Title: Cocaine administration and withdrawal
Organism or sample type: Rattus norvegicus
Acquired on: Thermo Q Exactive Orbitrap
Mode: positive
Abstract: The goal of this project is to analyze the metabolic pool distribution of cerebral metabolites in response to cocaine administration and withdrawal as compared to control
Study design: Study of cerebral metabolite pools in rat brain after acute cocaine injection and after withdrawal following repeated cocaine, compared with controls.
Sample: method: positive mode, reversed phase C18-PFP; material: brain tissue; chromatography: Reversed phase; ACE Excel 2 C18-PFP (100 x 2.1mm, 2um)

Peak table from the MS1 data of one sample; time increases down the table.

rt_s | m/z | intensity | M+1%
74 | 658.0 | 2.4e5 | 48
74 | 316.2 | 3.7e5 | 18
75 | 739.1 | 4.8e5 | 16
75 | 747.4 | 1.7e5 | 51
75 | 829.3 | 1.6e5 | 21
75 | 820.3 | 5.1e5 | -
75 | 738.9 | 2.2e5 | 36
75 | 828.6 | 2.0e5 | -
75 | 739.7 | 1.4e5 | -
76 | 820.0 | 3.1e5 | 82
76 | 972.0 | 1.5e5 | 51
76 | 153.1 | 1.5e6 | 8
76 | 202.2 | 2.7e5 | 17
76 | 304.9 | 1.6e5 | 14
76 | 977.1 | 1.3e5 | 43
76 | 259.0 | 6.5e5 | 13
76 | 124.2 | 6.1e5 | -
76 | 312.1 | 4.2e5 | 15
76 | 982.3 | 1.6e5 | 32
77 | 139.0 | 4.2e5 | 7
77 | 107.1 | 3.9e5 | 7
77 | 221.1 | 1.7e5 | -
77 | 981.9 | 1.3e5 | -
77 | 225.1 | 2.4e6 | 12
77 | 332.0 | 1.6e5 | 17
77 | 330.8 | 1.5e5 | -
77 | 130.1 | 6.2e5 | -
77 | 241.2 | 3.1e5 | 14
77 | 147.0 | 2.1e5 | -
77 | 223.1 | 1.8e5 | -
77 | 162.1 | 1.5e5 | -
78 | 288.8 | 1.4e5 | 12
79 | 233.2 | 3.0e5 | 13
79 | 374.2 | 1.7e5 | -
79 | 96.2 | 1.6e5 | -
80 | 186.2 | 5.9e6 | 10
80 | 429.7 | 9.5e5 | 18
80 | 488.7 | 4.7e5 | 22
80 | 673.3 | 4.2e5 | 27
80 | 185.3 | 3.5e5 | -
80 | 375.0 | 1.9e5 | -
80 | 182.2 | 6.9e5 | 12
80 | 190.1 | 1.6e5 | -
80 | 245.1 | 1.3e6 | 13
81 | 118.2 | 5.5e5 | -
81 | 326.2 | 1.6e5 | 17
82 | 196.1 | 6.1e5 | 11
82 | 174.2 | 1.3e5 | -
82 | 119.1 | 4.5e5 | 10
82 | 136.1 | 2.1e5 | -
83 | 238.1 | 7.8e5 | 14
83 | 181.1 | 1.5e5 | -
83 | 364.8 | 1.4e5 | -
84 | 164.2 | 2.0e5 | 17
84 | 386.0 | 2.0e5 | -
84 | 260.2 | 1.4e5 | 20
84 | 145.2 | 1.8e5 | -
85 | 152.1 | 1.8e5 | -
85 | 135.1 | 1.7e5 | -
86 | 268.2 | 2.0e5 | -
87 | 132.1 | 4.5e7 | 6
87 | 262.8 | 2.3e6 | 11
87 | 537.9 | 3.1e5 | 19
87 | 262.0 | 2.6e5 | -
87 | 86.3 | 2.2e5 | -
87 | 223.9 | 1.3e5 | -
87 | 252.1 | 4.5e5 | 12
87 | 276.1 | 1.3e5 | 22
89 | 269.0 | 1.6e6 | 14
89 | 284.0 | 8.4e5 | 15
89 | 551.7 | 4.7e5 | 24
89 | 402.7 | 1.3e6 | 21
89 | 536.8 | 1.3e6 | 20
89 | 268.3 | 2.0e5 | -
89 | 135.1 | 2.2e7 | 8
89 | 399.7 | 1.6e6 | 18
89 | 265.2 | 3.3e5 | -
89 | 399.0 | 2.5e5 | -
90 | 265.9 | 1.1e6 | 15
90 | 96.2 | 2.2e5 | -
90 | 132.2 | 4.2e7 | 7
90 | 262.9 | 1.6e6 | 17
90 | 262.1 | 3.6e5 | -
90 | 86.3 | 1.8e5 | -
93 | 159.1 | 4.0e5 | 11
94 | 126.1 | 2.1e5 | -
95 | 294.1 | 4.2e6 | 13
95 | 212.1 | 1.9e5 | -
95 | 194.1 | 1.6e5 | -
95 | 180.2 | 6.5e5 | -
95 | 95.8 | 1.4e5 | -
96 | 288.1 | 2.1e5 | 16
96 | 371.1 | 4.9e5 | 19
97 | 285.0 | 2.8e5 | 16
97 | 96.2 | 2.2e5 | -
98 | 456.1 | 1.3e5 | 22
98 | 162.1 | 1.4e5 | -
98 | 183.1 | 1.9e5 | -
100 | 198.1 | 2.6e5 | -
100 | 285.1 | 1.8e5 | -
101 | 96.1 | 2.5e5 | -
103 | 209.1 | 6.9e6 | 11
103 | 133.2 | 1.9e5 | -
103 | 243.3 | 1.5e5 | -
103 | 298.0 | 1.8e5 | 18
104 | 186.1 | 1.7e5 | -
106 | 250.1 | 1.3e5 | -
107 | 290.2 | 1.3e5 | 17
110 | 174.2 | 2.0e7 | 9
110 | 347.0 | 5.9e5 | 17
110 | 360.1 | 1.7e5 | -
110 | 247.2 | 1.8e5 | 15
111 | 338.9 | 3.4e5 | 20
111 | 166.1 | 4.1e7 | 9
111 | 330.8 | 2.2e6 | 16
111 | 120.2 | 1.4e5 | 16
112 | 225.1 | 1.2e5 | -
112 | 198.1 | 3.3e6 | 10
114 | 328.1 | 2.0e6 | 17
114 | 360.2 | 1.6e5 | 28
115 | 455.6 | 1.2e5 | 12
116 | 186.1 | 1.5e5 | -
116 | 95.7 | 1.5e5 | -
117 | 196.0 | 3.1e5 | -
117 | 520.0 | 2.5e5 | 26
117 | 269.1 | 2.0e5 | 15
118 | 133.1 | 1.6e5 | -
118 | 150.1 | 1.3e5 | -
120 | 451.5 | 1.9e5 | 13
120 | 220.1 | 3.4e6 | 11
120 | 438.7 | 2.5e5 | 14
120 | 384.1 | 1.1e6 | 16
120 | 602.5 | 1.4e5 | 24
122 | 358.0 | 1.3e6 | 19
122 | 374.9 | 7.6e5 | 19
122 | 714.9 | 3.2e5 | 39
122 | 374.2 | 1.8e5 | -
122 | 316.3 | 1.3e5 | 19
123 | 189.1 | 1.6e5 | 19
123 | 419.2 | 1.2e5 | -
123 | 212.0 | 1.4e5 | -
124 | 418.0 | 1.7e5 | -
124 | 438.8 | 3.2e5 | -
125 | 95.8 | 2.3e5 | -
126 | 625.1 | 3.0e5 | -
126 | 469.4 | 7.9e5 | -
126 | 625.6 | 4.6e5 | -
126 | 375.8 | 2.5e5 | -
126 | 403.2 | 1.5e5 | 28
127 | 357.9 | 1.6e5 | 19
127 | 162.1 | 1.5e5 | -
128 | 316.2 | 2.7e5 | 17
130 | 367.1 | 8.3e5 | 20
130 | 210.2 | 1.3e7 | 12
130 | 419.0 | 4.0e5 | 29
131 | 209.3 | 1.5e6 | -
131 | 413.9 | 5.5e5 | 25
131 | 196.1 | 4.0e5 | -
131 | 413.2 | 1.7e5 | -
131 | 399.9 | 3.2e5 | 20
132 | 205.1 | 3.3e7 | 11
132 | 408.8 | 2.2e6 | 25
132 | 188.2 | 1.9e5 | 16
132 | 816.7 | 1.4e5 | -
132 | 471.9 | 1.6e5 | -
133 | 256.0 | 7.5e5 | 12
133 | 239.2 | 1.2e5 | 17
135 | 464.9 | 2.5e5 | -
136 | 316.2 | 1.5e5 | 21
137 | 459.6 | 2.7e5 | -
137 | 612.3 | 1.8e5 | 17
137 | 368.0 | 1.2e5 | -
140 | 130.2 | 3.1e6 | 9
140 | 226.0 | 1.7e5 | -
142 | 146.2 | 1.2e5 | -
145 | 626.1 | 1.8e5 | -
146 | 114.2 | 3.2e5 | 14
147 | 300.1 | 6.1e5 | 15
147 | 596.2 | 2.3e5 | 44
148 | 440.4 | 2.8e5 | -
148 | 571.5 | 1.5e5 | 40
149 | 469.6 | 2.9e5 | -
149 | 227.2 | 3.6e5 | 17
150 | 197.1 | 6.0e5 | -
150 | 198.1 | 1.9e5 | -
151 | 598.2 | 1.7e5 | -
151 | 416.1 | 1.2e6 | 25
151 | 360.0 | 1.7e5 | -
152 | 169.2 | 7.0e6 | -
152 | 170.2 | 1.7e6 | 14
152 | 336.8 | 9.0e5 | -
152 | 187.0 | 6.2e5 | 14
152 | 336.0 | 4.0e5 | -
152 | 337.8 | 3.8e5 | 23
152 | 359.0 | 3.4e5 | -
152 | 358.1 | 1.7e5 | -
152 | 446.9 | 1.7e5 | -
152 | 191.2 | 1.5e5 | 24
152 | 572.1 | 1.5e5 | -
152 | 364.1 | 1.4e5 | -
152 | 186.1 | 2.5e6 | -
152 | 168.2 | 1.5e6 | -
152 | 352.9 | 7.3e5 | 36
152 | 573.8 | 2.0e5 | -
152 | 724.1 | 1.8e5 | 53
152 | 574.8 | 1.5e5 | 46
152 | 535.8 | 1.3e5 | 56
152 | 375.0 | 1.2e5 | 35
153 | 351.9 | 3.5e5 | -
153 | 367.8 | 3.3e5 | -
153 | 261.2 | 2.3e5 | 13
153 | 185.1 | 5.7e6 | -
153 | 368.8 | 2.2e6 | 18
153 | 201.9 | 1.1e6 | 10
153 | 390.9 | 1.9e5 | 18
153 | 207.1 | 1.4e5 | -
154 | 368.2 | 6.3e5 | -
154 | 385.7 | 2.3e5 | 22
154 | 201.3 | 2.8e5 | -
155 | 401.2 | 2.0e5 | -
155 | 710.9 | 1.3e5 | -
155 | 194.1 | 1.3e5 | -
155 | 401.0 | 1.3e5 | -
156 | 567.1 | 3.1e5 | -
156 | 415.7 | 3.8e5 | 18
156 | 190.1 | 2.5e5 | -
156 | 95.6 | 1.4e5 | -
157 | 401.8 | 8.4e5 | 18
157 | 357.0 | 2.7e5 | 21
157 | 400.0 | 1.5e5 | -
157 | 235.2 | 4.7e5 | 20
157 | 717.5 | 1.7e5 | -
157 | 569.0 | 3.5e5 | 19
158 | 344.2 | 3.8e5 | 20
159 | 627.9 | 2.2e5 | 7
159 | 195.9 | 1.4e5 | -
160 | 563.9 | 2.4e5 | -
161 | 449.8 | 1.8e5 | 38
161 | 200.1 | 3.6e7 | 11
161 | 398.7 | 8.9e5 | 37
161 | 400.7 | 8.6e5 | 18
161 | 398.1 | 1.9e5 | -
162 | 362.0 | 2.3e6 | 18
162 | 364.1 | 9.0e5 | 16
163 | 699.1 | 2.3e5 | -
163 | 656.0 | 3.5e5 | -
163 | 559.5 | 2.1e5 | -
163 | 874.8 | 7.8e5 | 52
164 | 656.6 | 3.5e6 | -
164 | 525.5 | 1.5e6 | -
164 | 669.8 | 3.0e5 | -
164 | 670.4 | 1.8e5 | -
164 | 865.7 | 1.6e5 | 21
164 | 438.1 | 1.6e5 | 7
164 | 503.0 | 3.3e5 | -
164 | 692.9 | 1.3e5 | -
165 | 96.0 | 3.5e5 | -
165 | 166.1 | 3.1e5 | -
165 | 238.1 | 1.2e5 | 28
165 | 495.6 | 1.2e5 | -
165 | 245.1 | 2.1e5 | 21
166 | 539.1 | 4.1e5 | 32
167 | 739.9 | 5.7e5 | 18
167 | 655.2 | 1.4e5 | 48
167 | 149.1 | 1.2e5 | -
168 | 388.2 | 4.0e5 | 23
168 | 652.2 | 2.3e5 | -
168 | 970.3 | 3.9e5 | -
169 | 510.1 | 6.1e5 | -
169 | 970.0 | 4.6e5 | 39
169 | 679.6 | 3.0e5 | -
169 | 808.7 | 2.5e5 | -
169 | 190.1 | 1.9e5 | 18
169 | 673.1 | 1.8e5 | 24
169 | 698.3 | 1.4e5 | 54
169 | 682.5 | 1.8e5 | 24
169 | 852.8 | 1.4e5 | -
170 | 752.7 | 2.2e5 | 32
170 | 377.2 | 4.0e6 | 20
171 | 236.0 | 2.0e5 | 14
172 | 592.5 | 1.5e6 | -
172 | 506.5 | 7.7e5 | -
172 | 793.4 | 7.6e5 | -
172 | 789.5 | 6.3e5 | 20
172 | 674.8 | 3.9e5 | -
172 | 570.7 | 2.2e5 | 14
172 | 474.2 | 1.9e5 | -
172 | 634.9 | 5.4e5 | -
172 | 793.0 | 4.3e5 | -
172 | 667.0 | 2.1e5 | 37
172 | 95.6 | 1.6e5 | -
172 | 669.6 | 1.2e5 | 42
173 | 624.3 | 3.3e5 | -
173 | 468.6 | 1.4e5 | 39
173 | 972.8 | 3.8e5 | -
173 | 973.4 | 3.0e5 | -
173 | 973.1 | 4.8e5 | -
173 | 810.9 | 2.5e5 | -
174 | 244.1 | 9.2e6 | 14
174 | 246.1 | 8.2e6 | 10
174 | 655.0 | 1.5e6 | 5
174 | 817.8 | 3.2e5 | -
174 | 488.7 | 2.0e5 | -
174 | 820.0 | 1.2e5 | 56
174 | 878.9 | 1.2e5 | -
174 | 818.5 | 2.4e6 | -
174 | 546.0 | 3.8e5 | -
174 | 675.8 | 2.0e5 | -
174 | 641.9 | 2.0e5 | -
174 | 567.2 | 1.4e5 | -
175 | 642.3 | 3.0e5 | -
175 | 900.5 | 1.3e5 | 46
175 | 798.7 | 4.3e5 | -
175 | 196.0 | 3.5e5 | -
175 | 197.1 | 2.4e5 | -
175 | 752.7 | 1.4e5 | -
175 | 647.2 | 1.3e5 | -
176 | 702.4 | 2.3e6 | -
176 | 877.6 | 1.8e6 | -
176 | 585.5 | 5.1e5 | -
176 | 648.0 | 1.8e5 | 62
176 | 876.9 | 1.7e5 | -
176 | 746.1 | 1.5e5 | 33
176 | 734.3 | 1.3e5 | 60
176 | 432.3 | 4.4e5 | 18
176 | 701.8 | 2.8e5 | -
176 | 734.7 | 1.8e5 | 45
176 | 845.9 | 1.2e5 | -
177 | 599.6 | 3.7e6 | -
177 | 799.1 | 1.9e6 | -
177 | 479.9 | 5.9e5 | 5
177 | 599.0 | 3.6e5 | -
177 | 612.4 | 1.6e5 | -
177 | 638.5 | 4.6e5 | 19
177 | 793.8 | 2.2e5 | -
177 | 798.3 | 2.2e5 | -
177 | 724.1 | 2.0e5 | -
177 | 511.0 | 2.0e5 | 19
177 | 850.9 | 1.5e5 | 35
177 | 816.9 | 1.4e5 | 53
178 | 682.8 | 6.5e5 | -
178 | 708.7 | 4.2e5 | 41
178 | 909.9 | 2.4e5 | 35
178 | 95.6 | 1.9e5 | -
179 | 546.5 | 2.6e5 | -
179 | 531.9 | 2.3e5 | 15
179 | 600.7 | 1.4e5 | 49
179 | 477.1 | 4.3e5 | -
179 | 214.1 | 2.1e5 | 17
179 | 596.1 | 2.8e6 | -
179 | 794.3 | 1.7e6 | -
179 | 595.4 | 6.0e5 | -
179 | 729.0 | 2.7e5 | 37
179 | 583.5 | 1.5e5 | 29
180 | 590.2 | 3.9e5 | -
180 | 786.4 | 3.7e5 | 24
180 | 678.8 | 1.3e5 | -
180 | 905.3 | 2.4e5 | -
180 | 237.2 | 1.4e5 | 21
181 | 679.5 | 7.3e5 | -
181 | 603.7 | 4.5e5 | 9
181 | 744.0 | 4.3e5 | -
181 | 558.2 | 3.9e5 | 16
181 | 754.5 | 9.4e5 | -
181 | 543.7 | 2.5e5 | 13
181 | 767.8 | 6.1e5 | 9
181 | 767.0 | 2.3e5 | -
181 | 673.6 | 1.8e5 | -
181 | 743.5 | 1.7e5 | -
181 | 548.5 | 1.4e5 | 23
181 | 753.8 | 1.4e5 | -
182 | 767.5 | 8.7e5 | 6
182 | 959.3 | 4.4e5 | 7
182 | 641.7 | 1.5e5 | 27
182 | 771.0 | 1.4e6 | -
182 | 639.8 | 3.7e5 | 29
182 | 616.8 | 1.8e5 | -
182 | 958.5 | 1.5e5 | -
183 | 617.5 | 1.4e5 | -
183 | 770.5 | 3.9e5 | -
183 | 742.1 | 1.9e5 | -
184 | 736.2 | 8.3e5 | -
184 | 589.2 | 3.5e5 | -
184 | 591.8 | 1.8e5 | -
184 | 980.8 | 1.5e5 | -
184 | 476.3 | 3.2e5 | 23
185 | 761.5 | 2.3e6 | -
185 | 609.4 | 1.1e6 | -
185 | 753.2 | 1.4e5 | -
185 | 160.1 | 5.3e5 | 17
185 | 813.8 | 4.9e5 | 36
185 | 586.4 | 3.3e5 | -
185 | 976.4 | 2.3e5 | -
185 | 376.1 | 2.3e5 | 23
185 | 813.1 | 2.1e5 | -
185 | 651.0 | 1.9e5 | 41
185 | 774.7 | 1.5e5 | 34
186 | 732.7 | 8.2e5 | -
186 | 828.8 | 1.5e5 | 33
186 | 760.7 | 1.2e5 | -
